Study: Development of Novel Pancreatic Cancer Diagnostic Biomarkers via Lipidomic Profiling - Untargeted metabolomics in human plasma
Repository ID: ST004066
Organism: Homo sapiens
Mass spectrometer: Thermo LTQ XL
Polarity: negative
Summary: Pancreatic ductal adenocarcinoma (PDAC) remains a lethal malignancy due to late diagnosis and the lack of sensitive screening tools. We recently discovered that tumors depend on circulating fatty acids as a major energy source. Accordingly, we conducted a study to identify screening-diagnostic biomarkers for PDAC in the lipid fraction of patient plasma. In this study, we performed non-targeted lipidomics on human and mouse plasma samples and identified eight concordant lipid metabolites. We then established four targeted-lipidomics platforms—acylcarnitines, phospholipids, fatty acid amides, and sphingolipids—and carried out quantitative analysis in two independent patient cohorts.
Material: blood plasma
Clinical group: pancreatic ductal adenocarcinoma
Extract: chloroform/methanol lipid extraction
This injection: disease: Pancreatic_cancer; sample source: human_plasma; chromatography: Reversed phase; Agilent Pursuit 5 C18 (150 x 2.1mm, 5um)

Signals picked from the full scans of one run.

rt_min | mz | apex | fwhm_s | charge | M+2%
4.88 | 397.367 | 1.9e5 | 4 | - | -
4.88 | 382.331 | 4.3e4 | 2 | - | -
4.88 | 344.279 | 4.3e4 | 4 | - | -
4.91 | 293.247 | 1.3e5 | 4 | - | -
4.91 | 293.174 | 4.9e4 | 5 | - | -
4.95 | 157.011 | 2.6e4 | 19 | - | -
4.97 | 102.957 | 2.0e4 | 12 | - | -
4.98 | 387.320 | 3.1e5 | 5 | 1 | -
4.98 | 377.292 | 1.5e5 | 5 | 1 | 28
5.02 | 346.175 | 6.1e5 | 5 | 1 | -
5.02 | 564.341 | 3.4e5 | 5 | 1 | 8
5.04 | 857.513 | 3.7e4 | 6 | - | -
5.07 | 339.289 | 7.9e4 | 5 | 1 | -
5.07 | 162.982 | 1.9e4 | 21 | - | -
5.09 | 409.309 | 5.7e4 | 4 | - | -
5.09 | 833.514 | 3.4e4 | 6 | 1 | -
5.10 | 411.382 | 3.8e4 | 4 | - | -
5.17 | 658.476 | 3.1e4 | 4 | - | -
5.17 | 834.543 | 1.9e4 | 4 | - | -
5.20 | 154.974 | 4.1e4 | 13 | - | -
5.20 | 818.550 | 4.0e4 | 6 | 1 | -
5.20 | 430.352 | 3.5e4 | 4 | - | -
5.21 | 218.971 | 3.1e4 | 9 | - | -
5.21 | 172.966 | 2.0e4 | 11 | - | -
5.21 | 110.984 | 1.8e4 | 6 | - | -
5.21 | 250.144 | 1.2e4 | 6 | - | -
5.24 | 491.338 | 7.8e4 | 4 | 1 | -
5.26 | 457.236 | 6.5e4 | 3 | - | -
5.29 | 411.382 | 3.0e4 | 3 | - | -
5.31 | 283.263 | 3.2e5 | 5 | 1 | -
5.31 | 393.239 | 2.0e5 | 7 | 1 | -
5.31 | 329.268 | 6.9e4 | 5 | - | -
5.31 | 631.503 | 3.7e4 | 4 | - | -
5.32 | 487.352 | 5.5e4 | 4 | - | -
5.33 | 367.239 | 5.0e5 | 6 | 1 | -
5.35 | 353.304 | 2.1e6 | 5 | 1 | 3
5.36 | 309.278 | 1.0e5 | 4 | - | -
5.37 | 393.255 | 1.7e5 | 4 | - | -
5.37 | 457.236 | 8.8e4 | 3 | - | -
5.38 | 419.254 | 7.1e4 | 4 | - | -
5.38 | 293.174 | 6.8e4 | 16 | - | -
5.38 | 483.251 | 6.5e4 | 3 | - | -
5.38 | 139.006 | 5.1e4 | 13 | - | -
5.39 | 885.544 | 2.9e5 | 8 | - | -
5.39 | 887.550 | 4.9e4 | 7 | - | -
5.40 | 192.972 | 4.8e4 | 8 | - | -
5.42 | 321.278 | 3.2e5 | 8 | 1 | -
5.42 | 886.549 | 1.6e5 | 8 | - | -
5.44 | 172.966 | 3.4e4 | 9 | - | -
5.46 | 218.971 | 4.0e4 | 8 | - | -
5.47 | 861.545 | 7.6e4 | 10 | 1 | -
5.47 | 162.982 | 2.6e4 | 46 | - | -
5.48 | 677.496 | 4.8e4 | 5 | - | -
5.48 | 110.984 | 3.3e4 | 8 | - | -
5.50 | 154.974 | 6.4e4 | 9 | - | -
5.50 | 145.775 | 2.7e4 | 4 | - | -
5.50 | 157.011 | 2.5e4 | 69 | - | -
5.52 | 327.263 | 3.5e4 | 4 | - | -
5.54 | 842.550 | 1.6e4 | 3 | - | -
5.59 | 118.992 | 1.7e4 | 72 | - | -
5.70 | 489.368 | 2.6e4 | 6 | - | -
5.70 | 846.581 | 1.7e4 | 6 | - | -
5.76 | 695.506 | 2.8e4 | 5 | - | -
5.76 | 653.496 | 1.3e4 | 4 | - | -
5.77 | 293.174 | 1.6e4 | 19 | - | -
5.78 | 499.376 | 2.8e4 | 5 | - | -
5.81 | 381.336 | 1.3e4 | 3 | - | -
5.83 | 679.511 | 3.7e4 | 7 | 1 | -
5.83 | 870.582 | 1.1e4 | 8 | - | -
5.94 | 729.610 | 5.3e4 | 7 | 1 | -
5.94 | 384.933 | 2.1e4 | 20 | - | -
5.94 | 238.930 | 1.4e4 | 17 | - | -
5.98 | 709.642 | 2.1e4 | 5 | - | -
6.03 | 719.530 | 7.7e4 | 6 | 1 | -
6.04 | 787.516 | 1.1e4 | 3 | - | -
6.07 | 653.580 | 4.1e4 | 7 | 1 | -
6.11 | 172.966 | 1.0e4 | 15 | - | -
6.15 | 745.546 | 1.3e5 | 7 | 1 | 10
6.15 | 813.534 | 1.8e4 | 7 | - | -
6.15 | 128.975 | 1.1e4 | 5 | - | -
6.21 | 554.476 | 1.6e4 | 5 | - | -
6.25 | 238.930 | 1.7e4 | 17 | - | -
6.26 | 248.959 | 1.9e5 | 20 | - | -
6.26 | 180.972 | 1.3e5 | 57 | - | -
6.26 | 316.946 | 8.6e4 | 19 | - | -
6.26 | 384.933 | 3.1e4 | 17 | - | -
6.26 | 452.920 | 1.2e4 | 4 | - | -
6.28 | 306.918 | 1.1e4 | 7 | - | -
6.29 | 112.985 | 5.8e5 | 69 | 1 | -
6.29 | 102.957 | 2.6e4 | 16 | - | -
6.29 | 139.007 | 1.1e4 | 10 | - | -
6.32 | 906.611 | 1.2e4 | 3 | - | -
6.38 | 733.546 | 5.5e4 | 8 | 1 | -
6.46 | 744.559 | 1.7e4 | 4 | - | -
6.48 | 800.539 | 2.0e4 | 6 | - | -
6.51 | 158.978 | 8.3e3 | 7 | - | -
6.54 | 110.984 | 3.0e4 | 13 | - | -
6.54 | 128.974 | 1.6e4 | 11 | - | -
6.55 | 824.539 | 7.6e4 | 8 | 1 | -
6.55 | 172.966 | 1.4e4 | 17 | - | -
6.55 | 892.528 | 7.8e3 | 4 | - | -
6.65 | 826.551 | 1.4e4 | 11 | - | -
6.68 | 815.548 | 1.4e4 | 9 | - | -
6.68 | 139.007 | 7.8e3 | 33 | - | -
6.68 | 737.533 | 6.6e3 | 7 | - | -
6.71 | 747.561 | 2.1e5 | 9 | 1 | 11
6.85 | 850.556 | 7.3e4 | 8 | 1 | 13
6.85 | 250.144 | 1.1e4 | 51 | - | -
6.90 | 773.577 | 2.1e4 | 7 | 1 | -
6.92 | 776.540 | 1.1e4 | 5 | - | -
6.92 | 218.971 | 8.9e3 | 14 | - | -
6.97 | 582.507 | 2.3e4 | 8 | 1 | -
7.00 | 826.555 | 8.1e4 | 10 | 1 | 14
7.03 | 115.178 | 6.6e3 | 6 | - | -
7.06 | 852.570 | 9.2e3 | 9 | - | -
7.13 | 102.975 | 3.1e4 | 16 | - | -
7.14 | 802.555 | 1.1e5 | 13 | 1 | 13
7.29 | 828.571 | 3.7e4 | 23 | - | -
7.35 | 852.571 | 1.6e4 | 6 | - | -
7.36 | 102.975 | 2.5e4 | 4 | - | -
7.36 | 218.971 | 2.3e4 | 11 | - | -
7.36 | 172.966 | 2.0e4 | 11 | - | -
7.36 | 192.972 | 1.9e4 | 5 | - | -
7.42 | 112.985 | 1.6e6 | 3 | - | -
7.42 | 495.322 | 6.9e4 | 11 | 1 | -
7.42 | 469.322 | 5.0e4 | 10 | - | -
7.42 | 722.509 | 2.9e4 | 5 | 1 | -
7.43 | 829.575 | 2.1e4 | 17 | - | -
7.43 | 293.174 | 1.5e4 | 6 | - | -
7.49 | 748.525 | 3.2e4 | 6 | - | -
7.52 | 112.985 | 2.9e6 | 8 | 1 | 1
7.52 | 140.994 | 9.5e4 | 12 | - | -
7.52 | 129.975 | 3.9e4 | 8 | - | -
7.55 | 248.959 | 1.2e5 | 6 | - | -
7.55 | 343.993 | 1.5e4 | 5 | - | -
7.56 | 154.974 | 2.5e5 | 5 | - | -
7.56 | 180.972 | 1.4e5 | 9 | - | -
7.56 | 157.011 | 1.2e5 | 5 | - | -
7.56 | 110.984 | 1.1e5 | 5 | - | -
7.56 | 128.974 | 1.1e5 | 3 | - | -
7.56 | 581.523 | 9.9e4 | 3 | - | -
7.56 | 139.007 | 3.0e4 | 6 | - | -
7.56 | 316.946 | 2.9e4 | 4 | - | -
7.56 | 102.957 | 2.6e4 | 5 | - | -
7.57 | 212.978 | 1.3e5 | 5 | - | -
7.57 | 218.971 | 4.4e4 | 3 | - | -
7.57 | 172.966 | 3.1e4 | 3 | - | -
7.61 | 812.577 | 2.3e4 | 5 | 1 | -
7.61 | 158.978 | 8.2e3 | 9 | - | -
7.63 | 816.571 | 1.0e4 | 6 | - | -
7.69 | 775.592 | 7.6e4 | 8 | 1 | -
7.69 | 838.591 | 8.9e3 | 5 | - | -
7.74 | 878.587 | 1.9e4 | 8 | 1 | -
7.74 | 778.556 | 1.6e4 | 6 | - | -
7.83 | 804.572 | 1.0e5 | 12 | 1 | 13
7.98 | 610.538 | 8.8e3 | 6 | - | -
8.01 | 854.587 | 6.4e4 | 11 | 1 | 13
8.17 | 102.976 | 1.9e4 | 9 | - | -
8.17 | 115.169 | 6.5e3 | 8 | - | -
8.20 | 830.586 | 9.9e4 | 16 | 1 | 14
8.25 | 128.974 | 5.0e4 | 25 | - | -
8.25 | 250.144 | 1.9e4 | 5 | - | -
8.27 | 218.971 | 3.0e4 | 7 | - | -
8.27 | 172.966 | 1.9e4 | 10 | - | -
8.41 | 316.946 | 5.6e4 | 9 | - | -
8.41 | 384.933 | 1.6e4 | 8 | - | -
8.42 | 343.993 | 1.0e4 | 23 | - | -
8.42 | 174.955 | 9.3e3 | 7 | - | -
8.45 | 818.586 | 1.1e4 | 5 | - | -
8.47 | 750.539 | 9.4e3 | 5 | - | -
8.55 | 856.603 | 4.6e4 | 13 | 1 | -
8.55 | 250.144 | 8.2e3 | 6 | - | -
8.68 | 157.011 | 1.7e4 | 49 | - | -
8.68 | 609.555 | 1.1e4 | 5 | - | -
8.70 | 102.957 | 2.2e4 | 12 | - | -
8.72 | 180.972 | 1.3e5 | 27 | - | -
8.72 | 113.989 | 1.3e4 | 46 | - | -
8.73 | 384.933 | 3.2e4 | 11 | - | -
8.73 | 174.955 | 1.7e4 | 20 | - | -
8.73 | 306.917 | 1.1e4 | 6 | - | -
8.76 | 248.959 | 1.9e5 | 15 | - | -
8.76 | 316.946 | 9.4e4 | 12 | - | -
8.76 | 238.930 | 1.7e4 | 11 | - | -
8.89 | 803.624 | 5.5e4 | 11 | 1 | -
8.95 | 829.639 | 3.1e4 | 20 | 1 | -
8.99 | 139.006 | 8.9e3 | 28 | - | -
9.08 | 832.602 | 4.4e4 | 14 | 1 | -
9.12 | 110.984 | 4.8e4 | 27 | - | -
9.16 | 250.144 | 8.0e3 | 10 | - | -
9.21 | 855.655 | 4.8e4 | 17 | 1 | -
9.28 | 638.569 | 1.6e4 | 9 | - | -
9.56 | 690.601 | 2.2e4 | 9 | - | -
9.64 | 843.655 | 1.8e4 | 25 | - | -
9.64 | 817.641 | 1.2e4 | 7 | - | -
9.66 | 218.971 | 9.9e3 | 5 | - | -
9.99 | 104.954 | 1.2e4 | 8 | - | -
10.22 | 112.985 | 8.4e5 | 64 | 1 | -
10.22 | 102.957 | 4.0e4 | 38 | - | -
10.22 | 129.975 | 3.0e4 | 21 | - | -
10.23 | 248.959 | 3.6e5 | 61 | 1 | -
